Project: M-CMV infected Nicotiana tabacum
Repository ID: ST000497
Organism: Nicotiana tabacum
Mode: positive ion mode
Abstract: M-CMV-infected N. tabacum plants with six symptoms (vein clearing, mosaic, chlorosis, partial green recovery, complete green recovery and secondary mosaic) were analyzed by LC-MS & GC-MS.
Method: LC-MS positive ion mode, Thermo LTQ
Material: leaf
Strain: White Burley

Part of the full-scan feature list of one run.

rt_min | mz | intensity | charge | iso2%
3.43 | 195.1 | 4.5e4 | - | -
3.43 | 717.5 | 3.1e4 | - | -
3.43 | 741.5 | 1.7e4 | 1 | -
3.43 | 298.1 | 5.7e4 | 1 | -
3.43 | 686.3 | 2.7e4 | - | -
3.44 | 869.8 | 2.0e4 | 1 | -
3.44 | 325.3 | 1.7e4 | - | -
3.45 | 173.1 | 6.1e4 | - | -
3.45 | 301.2 | 6.0e4 | - | -
3.45 | 183.0 | 4.2e4 | - | -
3.45 | 303.3 | 3.7e4 | - | -
3.45 | 295.8 | 3.4e4 | - | -
3.45 | 224.1 | 2.7e4 | - | -
3.45 | 903.1 | 1.7e4 | - | -
3.45 | 82.4 | 1.3e4 | - | -
3.46 | 270.2 | 2.5e4 | - | -
3.46 | 272.2 | 2.0e4 | - | -
3.46 | 300.1 | 1.6e4 | - | -
3.46 | 708.4 | 1.5e4 | - | -
3.46 | 105.1 | 4.1e4 | - | -
3.46 | 321.0 | 1.4e4 | - | -
3.46 | 442.9 | 1.3e4 | - | -
3.47 | 175.1 | 2.8e4 | - | -
3.47 | 313.2 | 2.1e4 | - | -
3.47 | 242.2 | 1.5e4 | - | -
3.47 | 714.7 | 1.5e4 | 1 | -
3.48 | 608.5 | 2.4e4 | 1 | -
3.48 | 313.9 | 2.3e4 | - | -
3.48 | 146.1 | 2.0e4 | - | -
3.48 | 381.3 | 1.5e4 | - | -
3.48 | 309.3 | 1.4e4 | - | -
3.48 | 378.2 | 5.9e4 | - | -
3.48 | 295.3 | 3.4e4 | - | -
3.48 | 176.1 | 2.9e4 | - | -
3.48 | 383.4 | 2.5e4 | - | -
3.49 | 379.3 | 3.2e4 | - | -
3.49 | 664.1 | 2.5e4 | - | -
3.49 | 377.4 | 2.3e4 | - | -
3.49 | 208.1 | 1.8e4 | - | -
3.49 | 207.2 | 1.6e4 | - | -
